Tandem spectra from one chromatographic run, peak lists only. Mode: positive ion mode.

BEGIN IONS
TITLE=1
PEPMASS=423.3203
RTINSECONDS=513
165.0705 100
205.1042 37
183.0228 25
423.3206 23
135.0923 19
95.0551 18
81.0386 17
154.9872 16
121.0758 13
149.1082 13
137.1107 10
166.0758 10
149.0730 10
341.2364 9
END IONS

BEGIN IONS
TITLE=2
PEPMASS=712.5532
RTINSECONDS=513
414.2945 100
415.2983 33
339.2585 13
321.2466 12
694.5400 10
416.2998 9
215.1615 6
121.0751 6
710.5000 5
554.5090 5
340.2615 5
145.0792 4
161.1100 4
710.5662 4
END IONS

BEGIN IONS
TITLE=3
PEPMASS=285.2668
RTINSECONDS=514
257.2341 100
285.2661 37
258.2372 15
275.2468 10
103.0488 9
89.0296 4
276.2511 4
85.0708 4
187.1554 4
83.0564 3
153.1056 3
95.0555 3
159.1123 2
81.0393 2
END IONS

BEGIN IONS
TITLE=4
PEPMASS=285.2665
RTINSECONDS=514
257.2338 100
285.2656 32
258.2377 17
275.2446 11
85.0712 5
117.0649 4
95.0567 4
103.0478 3
276.2462 2
89.0296 2
125.0727 2
153.1051 2
219.1912 2
END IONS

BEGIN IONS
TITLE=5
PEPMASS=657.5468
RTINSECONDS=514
357.2705 100
283.2513 27
358.2744 23
265.2374 5
284.2554 5
261.1729 4
655.4861 4
215.1626 4
135.0918 4
175.1278 3
149.1106 3
359.2766 3
147.0944 2
163.1280 2
END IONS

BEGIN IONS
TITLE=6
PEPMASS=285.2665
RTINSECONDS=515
257.2331 100
285.2689 40
258.2375 15
275.2440 10
89.0302 4
276.2485 3
103.0458 3
83.0538 3
117.0672 3
239.2219 2
85.0712 2
219.1932 2
187.1512 2
END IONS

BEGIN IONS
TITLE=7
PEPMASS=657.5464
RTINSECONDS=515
357.2697 100
283.2509 28
358.2741 26
284.2541 7
655.4902 7
261.1703 6
265.2402 4
215.1646 4
149.1109 4
135.0921 3
299.2440 3
133.0782 3
339.2550 3
175.1310 3
END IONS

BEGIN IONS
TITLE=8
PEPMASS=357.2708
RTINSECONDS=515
357.2700 100
355.1248 13
81.0397 9
159.0941 9
147.0953 9
247.1551 8
163.1257 8
208.1215 8
109.0713 6
215.1658 6
355.2529 6
135.0922 5
193.1021 5
95.0622 5
END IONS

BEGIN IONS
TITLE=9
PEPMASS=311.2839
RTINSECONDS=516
247.2291 100
83.0553 53
135.0952 49
181.0625 37
121.0782 36
265.2368 35
149.1157 24
156.1186 22
294.2742 21
115.0501 21
195.1578 21
95.0555 20
93.0416 20
293.2735 18
END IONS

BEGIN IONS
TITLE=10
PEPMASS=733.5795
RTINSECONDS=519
357.2710 100
359.2863 37
358.2756 35
454.2913 16
715.5743 16
375.2816 14
247.1560 10
249.1671 9
360.2898 9
730.5052 8
731.5304 8
339.2732 7
339.2555 7
121.0741 7
END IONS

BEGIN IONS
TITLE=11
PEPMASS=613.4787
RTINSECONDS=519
613.4808 100
611.3098 13
237.2045 11
600.4675 11
611.5315 9
385.2606 7
266.2333 7
595.4776 7
611.4608 7
351.2941 7
594.4442 7
425.3332 6
610.3293 6
277.2404 6
END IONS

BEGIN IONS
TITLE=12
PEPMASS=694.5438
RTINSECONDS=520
414.2964 100
321.2310 56
412.2766 36
413.2782 27
415.3015 24
692.5452 23
676.5924 20
319.2222 17
339.2608 16
691.5640 16
197.1123 15
161.1119 14
691.4937 13
692.4482 12
END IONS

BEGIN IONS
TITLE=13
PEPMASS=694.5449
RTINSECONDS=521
414.2931 100
412.2817 77
415.2955 33
691.5750 31
413.2766 27
161.1092 26
145.0770 25
177.1089 20
692.5365 19
692.5848 19
676.5604 18
216.1663 17
552.5364 16
337.2411 15
END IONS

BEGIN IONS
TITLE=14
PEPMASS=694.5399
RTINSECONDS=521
412.2809 100
414.2912 80
413.2792 60
199.1301 40
158.0635 33
691.4901 33
415.2946 30
161.1112 30
337.2393 28
691.5996 25
552.5375 24
323.2457 22
677.5691 22
201.1464 22
END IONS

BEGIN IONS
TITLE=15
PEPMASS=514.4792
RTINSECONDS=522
514.4785 100
496.4689 97
142.0024 55
242.2323 52
497.4682 33
272.2535 22
496.4096 20
181.1397 16
282.2695 16
310.2953 14
224.2165 14
316.2682 14
478.4631 13
195.0841 13
END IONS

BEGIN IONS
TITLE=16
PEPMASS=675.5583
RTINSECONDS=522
357.2714 100
358.2725 20
283.2494 18
339.2594 10
284.2514 7
375.2814 6
265.2400 5
247.1534 5
175.1271 4
135.0931 4
147.0919 4
201.1460 4
221.1368 3
340.2628 3
END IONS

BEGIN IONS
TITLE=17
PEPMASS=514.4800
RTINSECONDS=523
496.4695 100
514.4804 89
242.2320 34
142.0031 32
497.4711 30
224.2225 24
212.2224 13
478.4590 13
272.2428 9
225.2273 6
455.3763 6
97.0710 6
270.2629 6
512.3740 5
END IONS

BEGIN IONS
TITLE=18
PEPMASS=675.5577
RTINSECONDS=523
357.2704 100
358.2743 29
283.2517 27
339.2589 12
375.2818 8
265.2415 5
215.1634 4
284.2551 4
311.2617 4
247.1533 4
177.1434 3
321.2485 3
359.2769 3
261.1696 3
END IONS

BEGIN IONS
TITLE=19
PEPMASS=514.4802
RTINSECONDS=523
496.4713 100
514.4808 62
242.2325 37
142.0020 27
224.2199 25
497.4704 22
478.4579 19
243.2350 13
272.2514 11
95.0566 6
225.2251 6
197.0697 6
83.0548 5
97.0360 5
END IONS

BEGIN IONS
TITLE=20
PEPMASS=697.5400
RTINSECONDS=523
697.5375 100
412.2743 8
323.2438 6
264.2528 4
413.2776 4
415.2868 3
695.5396 3
414.2872 2
694.5225 2
159.0957 2
265.2607 2
161.1104 2
324.2458 2
397.2638 2
END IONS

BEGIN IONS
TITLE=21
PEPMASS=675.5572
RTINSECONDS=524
357.2706 100
283.2510 29
358.2740 24
339.2589 11
375.2828 9
284.2542 7
135.0925 4
359.2761 4
265.2397 4
311.2622 3
149.1094 3
247.1557 3
215.1630 3
340.2612 3
END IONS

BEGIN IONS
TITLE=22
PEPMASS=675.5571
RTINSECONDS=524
357.2704 100
358.2737 28
283.2512 25
339.2585 9
375.2820 7
284.2546 5
265.2392 4
215.1633 3
247.1551 3
311.2623 3
359.2786 3
149.1106 3
135.0915 3
261.1723 3
END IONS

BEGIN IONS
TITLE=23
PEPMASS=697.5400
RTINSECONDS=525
697.5387 100
323.2453 7
695.5242 2
324.2500 2
397.2651 1
412.2742 1
414.2886 1
357.2668 1
340.2639 1
694.5432 1
173.1114 1
END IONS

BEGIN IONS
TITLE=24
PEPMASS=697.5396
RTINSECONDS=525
697.5397 100
323.2438 4
695.5241 3
414.2959 2
412.2769 1
694.5330 1
324.2478 1
397.2600 1
147.0930 1
415.2979 1
END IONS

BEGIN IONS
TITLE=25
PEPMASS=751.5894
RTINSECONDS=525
357.2701 100
358.2728 25
359.2834 11
719.5205 5
175.1293 4
715.5648 4
733.5823 4
135.0942 4
255.1962 4
215.1629 3
339.2610 3
221.1385 3
347.1722 3
340.2611 3
END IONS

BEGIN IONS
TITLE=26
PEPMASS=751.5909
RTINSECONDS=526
357.2706 100
358.2740 27
359.2843 13
715.5673 9
339.2607 7
716.5706 7
719.5238 4
195.1201 4
375.2804 4
733.5809 4
163.1264 3
215.1618 3
247.1526 3
751.5885 3
END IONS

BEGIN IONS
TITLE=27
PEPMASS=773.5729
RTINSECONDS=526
773.5717 100
415.2751 16
397.2671 6
416.2823 4
357.2770 3
712.5885 3
359.2823 3
771.5338 3
771.6185 3
713.5981 3
159.0930 2
255.1986 2
603.4319 2
147.9797 2
END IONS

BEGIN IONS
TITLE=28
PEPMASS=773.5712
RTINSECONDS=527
773.5714 100
415.2745 23
416.2815 5
357.2723 4
358.2734 3
771.5635 3
712.5977 2
770.5976 2
771.4905 2
433.2855 2
359.2917 1
716.5723 1
255.1946 1
178.9839 1
END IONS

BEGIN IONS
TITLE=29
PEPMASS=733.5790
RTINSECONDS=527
357.2707 100
359.2851 33
358.2735 27
715.5670 16
360.2892 10
716.5690 10
135.0931 8
341.2743 6
375.2794 5
339.2579 5
195.1192 5
221.1364 4
149.1097 4
163.1295 4
END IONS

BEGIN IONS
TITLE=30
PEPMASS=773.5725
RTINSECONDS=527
773.5733 100
415.2756 23
416.2795 6
357.2699 5
358.2738 3
359.2839 2
716.5717 2
712.5854 1
771.5609 1
135.0915 1
770.5211 1
360.2947 1
397.2633 1
717.5715 1
END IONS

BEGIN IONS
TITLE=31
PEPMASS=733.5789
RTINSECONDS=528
357.2702 100
359.2850 34
358.2737 30
715.5697 19
716.5735 9
360.2892 8
339.2587 8
135.0922 6
375.2806 6
149.1100 5
341.2746 4
195.1189 4
189.1448 3
177.1433 3
END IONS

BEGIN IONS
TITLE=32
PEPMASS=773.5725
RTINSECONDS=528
773.5722 100
415.2753 22
416.2775 5
357.2705 4
358.2739 2
771.5836 2
359.2819 2
715.5691 1
716.5657 1
433.2824 1
717.5730 1
417.2780 1
163.1293 1
770.6834 1
END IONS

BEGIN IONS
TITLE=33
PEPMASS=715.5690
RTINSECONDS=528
357.2710 100
715.5673 71
359.2858 52
358.2743 25
416.3120 18
149.1110 14
360.2906 11
163.1257 10
135.0936 9
161.1111 9
195.1194 9
209.1348 8
341.2702 7
181.1011 6
END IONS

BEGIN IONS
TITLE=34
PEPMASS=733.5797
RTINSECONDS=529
357.2705 100
359.2855 34
358.2737 32
715.5681 20
716.5748 9
360.2910 8
149.1088 7
163.1260 6
339.2581 6
375.2841 6
717.5682 5
195.1185 4
341.2837 4
245.2092 4
END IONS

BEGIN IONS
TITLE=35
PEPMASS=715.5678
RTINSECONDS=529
357.2692 100
715.5679 75
359.2842 49
416.3107 45
358.2738 21
149.1084 16
135.0904 13
341.2724 12
323.2630 11
121.0758 11
163.1271 11
360.2892 10
151.0936 9
713.5555 9
END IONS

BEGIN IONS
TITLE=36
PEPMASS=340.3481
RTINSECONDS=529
340.3486 100
338.3309 44
321.3069 14
111.0903 8
97.0710 7
149.1127 5
102.0652 5
95.0580 5
303.2913 5
83.0548 4
85.0749 4
322.3132 4
128.0821 4
130.0998 4
END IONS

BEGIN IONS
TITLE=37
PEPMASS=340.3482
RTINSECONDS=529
340.3477 100
338.3347 58
321.3066 20
322.3086 14
303.2906 7
111.0895 7
97.0721 6
83.0543 6
114.0647 5
156.1176 5
135.0946 4
125.1064 4
304.2953 4
97.0358 4
END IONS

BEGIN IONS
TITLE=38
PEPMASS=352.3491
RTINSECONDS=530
352.3477 100
170.1310 2
223.0776 2
293.1294 2
193.0778 2
121.0363 2
137.0349 2
184.9831 2
145.0455 2
185.1136 2
135.0969 2
235.1193 2
333.2065 1
295.1424 1
END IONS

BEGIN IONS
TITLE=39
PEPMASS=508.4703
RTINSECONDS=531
236.2202 100
237.2262 31
490.4606 30
508.4766 27
254.2345 26
142.0012 20
237.0964 15
491.4491 14
506.5182 13
154.9879 11
505.5028 9
172.0828 8
205.1165 8
505.2835 8
END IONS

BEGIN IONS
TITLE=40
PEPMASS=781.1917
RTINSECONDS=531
781.1893 100
355.0660 7
779.5582 7
446.1134 7
373.0884 5
299.0523 5
445.1137 5
625.4143 5
779.6071 4
371.0985 4
429.0822 4
281.0408 3
372.1018 3
777.5347 3
END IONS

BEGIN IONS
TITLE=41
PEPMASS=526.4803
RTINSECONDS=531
236.2223 100
508.4716 47
490.4585 18
237.2254 17
509.4760 17
224.2188 15
491.4615 9
523.5955 8
510.4764 7
523.2773 6
254.2308 6
135.0930 5
95.0570 5
478.4673 4
END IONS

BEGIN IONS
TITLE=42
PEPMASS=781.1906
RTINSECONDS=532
781.1898 100
371.0948 8
372.0927 6
373.0910 5
779.5494 5
447.1139 4
778.5559 4
355.0741 4
117.0657 4
356.0617 3
223.0462 3
777.6008 3
282.0383 3
777.5262 3
END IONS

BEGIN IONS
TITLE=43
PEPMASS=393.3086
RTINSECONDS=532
393.3065 100
268.1697 23
267.1629 8
391.2361 7
253.1457 6
171.0936 5
209.1204 5
173.0878 5
391.1954 5
134.0733 4
308.1925 4
193.1045 4
173.0673 3
265.1635 3
END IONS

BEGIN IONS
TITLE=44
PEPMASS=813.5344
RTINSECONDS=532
813.5353 100
711.4991 7
753.5096 4
754.5199 4
712.5137 3
651.4821 3
811.4012 3
811.6210 3
123.0201 2
809.5569 2
163.0475 2
351.1713 2
810.5981 2
399.2760 2
END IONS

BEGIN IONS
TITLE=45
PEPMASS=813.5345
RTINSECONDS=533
813.5347 100
753.5138 7
711.4988 4
754.5253 3
811.5728 3
811.4886 2
357.2700 2
811.6454 2
735.4971 2
712.5193 2
137.0317 1
163.1268 1
175.1143 1
408.4986 1
END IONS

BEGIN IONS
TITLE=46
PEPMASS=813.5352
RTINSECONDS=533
813.5357 100
753.5138 7
711.5033 3
811.6025 3
754.5194 3
651.4879 3
810.6349 2
357.2672 2
811.4860 2
811.5391 2
810.5464 2
673.4824 2
232.1541 2
794.8535 1
END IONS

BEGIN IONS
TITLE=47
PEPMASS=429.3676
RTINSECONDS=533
429.3689 100
165.0699 53
163.0910 10
191.0877 9
166.0700 8
427.2257 7
427.1898 7
177.0734 7
205.1040 6
135.0571 6
81.0401 6
137.0717 5
151.0522 5
149.0699 5
END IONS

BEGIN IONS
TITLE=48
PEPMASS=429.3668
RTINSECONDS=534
429.3669 100
165.0699 42
177.0719 6
191.0893 6
163.0911 6
166.0742 6
149.0728 6
175.0931 4
205.1052 4
219.1213 3
173.0771 3
427.2153 3
411.3494 2
109.0756 2
END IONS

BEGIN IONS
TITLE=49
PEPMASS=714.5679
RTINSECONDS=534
414.2927 100
415.2968 31
339.2584 12
416.3035 12
696.5583 8
321.2469 8
538.5211 7
161.1102 6
556.5234 5
149.1105 5
340.2609 5
428.2768 4
173.1141 4
147.0930 4
END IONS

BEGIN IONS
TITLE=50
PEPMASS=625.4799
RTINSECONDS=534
622.0294 100
625.4808 37
623.0289 30
540.0002 7
623.4673 6
269.9217 3
247.9193 3
228.8961 3
294.2299 2
558.0142 2
455.9902 2
186.9438 2
393.9655 2
609.4913 2
END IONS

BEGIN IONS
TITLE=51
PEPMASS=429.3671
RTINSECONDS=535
429.3667 100
165.0696 44
163.0907 9
177.0716 8
149.0730 5
166.0745 5
205.1060 4
191.0885 4
219.1218 4
137.0722 4
175.0920 3
201.1082 2
179.0893 2
427.2227 2
END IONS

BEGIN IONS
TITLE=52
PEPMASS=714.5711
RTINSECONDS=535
414.2940 100
415.2970 32
556.5291 18
416.3032 14
339.2614 13
538.5242 13
696.5550 8
147.0929 6
697.5617 6
161.1113 6
211.1312 6
158.0587 5
284.2858 5
321.2446 5
END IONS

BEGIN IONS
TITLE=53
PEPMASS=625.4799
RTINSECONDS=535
622.0288 100
625.4814 36
623.0333 20
540.0049 7
623.4645 6
393.9621 5
477.9840 3
294.2314 3
274.9203 3
290.9145 3
331.9420 2
228.8949 2
311.9437 2
269.9210 2
END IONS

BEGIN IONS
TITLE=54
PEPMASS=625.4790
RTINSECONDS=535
622.0289 100
625.4799 34
623.0309 24
623.4656 8
540.0124 4
329.9493 4
558.0182 4
294.2303 3
274.9238 3
227.9112 3
331.9461 3
237.2047 3
245.9241 3
229.9043 3
END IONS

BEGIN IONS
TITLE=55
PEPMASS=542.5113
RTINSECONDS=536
542.5132 100
524.5009 67
270.2675 24
525.5034 20
506.4897 17
252.2558 10
256.2482 8
254.2307 6
507.4943 6
540.4423 5
312.2840 5
523.4674 5
288.2779 5
238.2358 4
END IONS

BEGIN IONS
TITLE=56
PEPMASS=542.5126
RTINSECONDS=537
542.5121 100
524.5020 55
525.5037 24
270.2660 20
256.2494 13
506.4868 11
252.2529 11
238.2382 6
507.4923 6
254.2333 5
526.5066 4
288.2787 3
540.5056 3
240.2513 3
END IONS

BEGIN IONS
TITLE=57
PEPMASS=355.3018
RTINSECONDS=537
355.3022 100
187.1037 31
186.0962 8
353.1910 6
340.2759 6
199.1061 6
200.1102 5
353.0915 5
185.0870 4
181.1042 3
188.1075 3
171.0715 3
229.1780 3
81.0386 3
END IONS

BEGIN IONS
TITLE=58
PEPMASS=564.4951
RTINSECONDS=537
564.4965 100
562.4858 18
282.2697 17
262.2409 16
548.4969 13
561.4863 13
488.3659 12
310.2962 10
279.2169 8
561.5389 6
309.3203 6
530.4878 5
147.0970 5
327.3263 5
END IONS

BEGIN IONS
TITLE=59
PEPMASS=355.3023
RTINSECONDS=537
355.3023 100
187.1036 35
186.0941 10
188.1053 9
199.1042 6
340.2730 6
213.1205 5
353.1846 3
261.1733 3
171.0717 3
121.0779 3
185.0905 2
172.0787 2
165.0939 2
END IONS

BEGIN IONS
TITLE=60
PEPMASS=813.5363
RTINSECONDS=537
813.5342 100
711.5038 6
425.2920 6
811.6119 5
809.8803 4
810.5386 4
735.4887 3
811.5486 3
415.2729 3
590.3155 3
712.4976 3
301.2471 3
649.4863 3
223.0761 2
END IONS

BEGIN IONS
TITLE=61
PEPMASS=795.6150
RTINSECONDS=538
385.3022 100
357.2703 30
386.3082 29
795.6173 14
760.5938 12
777.6049 8
275.1880 8
339.2587 7
135.0936 7
759.5927 7
737.5128 7
625.4691 6
741.5818 6
510.2580 6
END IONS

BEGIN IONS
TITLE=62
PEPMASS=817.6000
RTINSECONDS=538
817.5984 100
425.2955 43
814.5400 41
813.5373 19
815.5884 10
815.5370 8
415.2763 7
115.0505 5
426.3047 5
649.4890 5
815.4517 5
813.6132 5
433.2784 5
416.2834 4
END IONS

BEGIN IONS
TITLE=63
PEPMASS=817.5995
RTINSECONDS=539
817.5971 100
425.2995 22
814.5418 14
813.5326 11
815.5547 8
415.2712 6
815.6109 6
815.3855 5
814.6278 4
425.1667 4
179.0998 4
769.1021 3
199.0434 3
651.5039 3
END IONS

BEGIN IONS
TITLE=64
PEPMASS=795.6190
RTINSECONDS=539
385.3036 100
357.2754 44
386.3128 25
625.4785 17
795.6191 14
339.2536 13
135.0951 12
261.1707 11
777.6144 10
794.0363 10
793.5364 10
215.1581 10
760.5884 10
101.0674 9
END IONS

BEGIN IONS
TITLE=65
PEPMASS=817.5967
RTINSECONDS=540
817.5986 100
425.2941 36
813.5331 25
815.5722 22
415.2696 19
814.5370 18
815.5328 17
815.6347 11
233.1368 9
208.0160 9
759.5455 9
377.2550 7
225.1616 6
806.1044 6
END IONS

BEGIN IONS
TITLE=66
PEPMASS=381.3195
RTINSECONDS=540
381.3195 100
187.1042 46
199.1017 12
186.0970 9
188.1055 8
379.1910 6
200.1116 5
174.0932 5
366.2905 4
309.1182 4
179.0452 4
163.0513 3
193.0660 3
379.1345 3
END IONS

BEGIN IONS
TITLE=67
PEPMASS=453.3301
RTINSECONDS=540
453.3311 100
187.0200 59
451.2293 15
203.0877 12
223.0789 11
188.0241 10
269.1195 9
433.3635 9
451.3046 9
118.9868 9
82.9113 7
149.1119 7
121.0363 7
235.1062 7
END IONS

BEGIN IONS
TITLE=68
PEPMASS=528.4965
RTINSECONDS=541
528.4968 100
510.4845 87
511.4861 36
256.2494 35
238.2372 15
257.2513 12
272.2428 11
312.2423 9
492.4723 8
512.4930 8
525.2674 8
457.3253 7
219.1923 6
223.0744 5
END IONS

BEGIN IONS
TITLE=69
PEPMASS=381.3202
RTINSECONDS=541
381.3212 100
187.1028 40
186.0950 14
199.1032 11
174.0953 6
193.0649 4
173.0897 3
379.1688 3
366.3003 3
185.0901 3
200.1107 3
237.0889 3
172.0791 3
367.2894 3
END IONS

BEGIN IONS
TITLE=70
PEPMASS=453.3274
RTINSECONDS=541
453.3320 100
187.0174 76
451.2310 14
188.0228 10
209.0609 8
451.2948 8
195.0788 7
149.1136 7
179.0829 6
183.0229 6
291.1566 6
409.3943 5
407.2124 5
255.1024 5
END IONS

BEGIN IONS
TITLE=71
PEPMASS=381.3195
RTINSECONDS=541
381.3205 100
187.1033 21
199.1046 8
379.1651 6
186.0956 5
366.2921 3
213.1218 3
188.1069 2
379.2057 2
137.0332 2
211.1081 2
173.0880 2
200.1136 2
341.3337 2
END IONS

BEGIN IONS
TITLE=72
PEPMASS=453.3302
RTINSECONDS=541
453.3300 100
187.0188 65
451.2271 7
188.0192 5
209.0650 5
181.0661 4
293.1277 3
223.0733 3
121.0387 3
351.2132 3
263.1140 3
353.1872 3
450.3718 2
179.0837 2
END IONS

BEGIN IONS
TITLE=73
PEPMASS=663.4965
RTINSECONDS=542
663.4952 100
660.5245 17
577.4630 11
661.5302 9
414.2891 9
661.4637 8
576.4625 8
422.2643 7
334.2298 7
147.0950 7
159.0912 6
221.1039 6
213.0947 6
255.1082 6
END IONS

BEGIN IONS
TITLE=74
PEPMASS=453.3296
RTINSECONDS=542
453.3301 100
187.0177 48
188.0180 4
451.2291 3
451.1911 2
323.1399 2
450.3506 2
175.1289 1
283.0983 1
104.9658 1
154.9874 1
451.2992 1
109.0749 1
435.3730 1
END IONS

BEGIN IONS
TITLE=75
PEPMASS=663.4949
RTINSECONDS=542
663.4950 100
625.4142 11
414.2917 9
576.4572 8
421.2698 6
660.5211 6
661.3804 5
645.4846 5
649.6439 5
661.4769 5
577.4659 4
660.4750 4
264.2613 4
211.0775 4
END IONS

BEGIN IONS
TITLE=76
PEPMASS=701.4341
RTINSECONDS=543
701.4325 100
634.4525 4
699.5095 4
680.6028 4
124.0593 3
680.6595 2
414.2950 2
522.5428 2
284.2888 2
397.1832 2
698.6021 2
540.5291 2
584.8987 2
699.3403 2
END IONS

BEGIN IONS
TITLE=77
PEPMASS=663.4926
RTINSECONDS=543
663.4939 100
421.2664 10
660.5239 5
576.4626 4
577.4576 3
422.2580 3
627.4334 3
659.5421 2
645.4782 2
661.5696 2
661.5023 2
601.4919 2
551.3223 2
305.2334 2
END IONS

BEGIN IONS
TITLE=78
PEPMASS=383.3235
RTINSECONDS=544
381.3186 100
383.3212 57
187.1050 31
135.0918 12
173.0860 11
188.1054 11
123.0158 10
381.1832 10
186.0961 9
213.1229 8
171.0688 8
172.0770 8
338.3342 6
185.0883 6
END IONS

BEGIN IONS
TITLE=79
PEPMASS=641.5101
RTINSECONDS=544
294.2310 100
641.5064 53
237.2065 49
623.4985 47
145.0366 35
399.2817 28
312.2422 25
266.2377 24
330.2543 22
295.2342 22
624.5029 22
381.2654 19
605.4523 19
603.4334 18
END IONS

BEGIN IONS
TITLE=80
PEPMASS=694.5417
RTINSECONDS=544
414.2932 100
415.2961 38
339.2592 24
321.2460 17
147.0945 14
201.1451 9
161.1111 8
416.3036 8
692.5632 7
159.0967 6
177.1088 6
175.1303 6
203.1258 5
211.1330 5
END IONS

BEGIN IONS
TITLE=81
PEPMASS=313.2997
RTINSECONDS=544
285.2672 100
286.2682 16
303.2782 16
97.0738 12
85.0718 11
311.2996 8
181.0642 8
151.0114 7
123.0144 7
237.0965 7
177.1442 7
153.1060 6
267.2552 6
287.2923 6
END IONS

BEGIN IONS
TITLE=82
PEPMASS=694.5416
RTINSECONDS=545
414.2955 100
415.2969 35
339.2574 14
321.2486 6
340.2627 5
694.5425 5
149.1094 5
416.3044 4
201.1474 4
76.0076 4
161.1109 3
158.0581 3
147.0928 3
322.2475 3
END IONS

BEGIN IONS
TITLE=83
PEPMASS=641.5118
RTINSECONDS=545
294.2313 100
237.2069 55
623.4958 44
641.5077 29
399.2774 26
266.2356 25
381.2656 22
145.0387 20
312.2414 16
163.0491 15
238.2110 14
624.5039 14
295.2353 13
330.2518 13
END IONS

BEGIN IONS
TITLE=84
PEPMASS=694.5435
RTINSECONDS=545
414.2938 100
415.2972 28
339.2574 12
694.5438 7
321.2460 5
201.1463 4
158.0603 4
416.2978 3
175.1273 3
161.1104 3
149.1098 3
340.2653 3
135.0933 2
159.0950 2
END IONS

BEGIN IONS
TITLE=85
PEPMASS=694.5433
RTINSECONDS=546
414.2943 100
415.2972 24
339.2581 11
694.5417 9
321.2467 7
416.3045 5
340.2612 5
201.1462 4
147.0929 4
161.1120 4
76.0067 4
158.0591 3
239.1660 2
175.1300 2
END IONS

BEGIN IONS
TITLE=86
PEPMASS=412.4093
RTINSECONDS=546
412.4081 100
395.3906 16
111.0868 7
124.0614 6
410.2085 6
201.1470 5
145.0759 5
184.0754 5
159.0935 5
252.1761 4
213.1452 4
339.2571 4
410.2437 4
394.3990 4
END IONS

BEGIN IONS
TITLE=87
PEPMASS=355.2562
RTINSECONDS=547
355.2553 100
145.0800 15
159.0979 12
353.1857 10
157.0823 9
146.0821 8
181.1016 8
235.1556 8
213.1470 7
185.1143 7
131.0589 6
275.1838 5
147.0936 5
353.1434 5
END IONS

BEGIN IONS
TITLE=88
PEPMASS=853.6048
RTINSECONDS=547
853.6092 100
851.5988 14
123.0166 8
413.2303 6
244.1442 6
685.4795 6
515.3179 5
458.2721 5
849.6303 5
193.0622 4
851.4658 4
279.2231 4
817.0679 4
656.4902 4
END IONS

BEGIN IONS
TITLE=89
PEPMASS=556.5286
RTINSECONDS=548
556.5293 100
538.5182 63
270.2657 34
539.5193 28
252.2536 28
520.5089 11
271.2674 8
268.2527 8
288.2766 7
240.2567 7
521.5062 5
536.5040 5
253.2599 4
95.0557 4
END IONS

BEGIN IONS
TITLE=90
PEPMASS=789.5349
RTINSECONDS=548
789.5353 100
729.5091 9
730.5238 7
786.4594 5
787.4364 5
787.6266 5
626.5624 4
785.5524 4
390.2486 4
731.5145 4
335.2082 4
101.0665 4
687.5129 4
157.0992 4
END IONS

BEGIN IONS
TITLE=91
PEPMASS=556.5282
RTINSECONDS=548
556.5292 100
538.5183 72
270.2651 41
539.5218 30
252.2543 22
520.5062 16
271.2688 9
268.2501 7
521.5106 6
288.2752 5
109.0748 5
240.2514 4
253.2603 4
312.2760 4
END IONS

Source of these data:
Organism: Homo sapiens
Instrument: maXis
Treatment: storage in 95% ethanol
Material: feces on swab
Study: 20200205 FecalKit LCMS Evaluation
Keywords: fecal, swabs
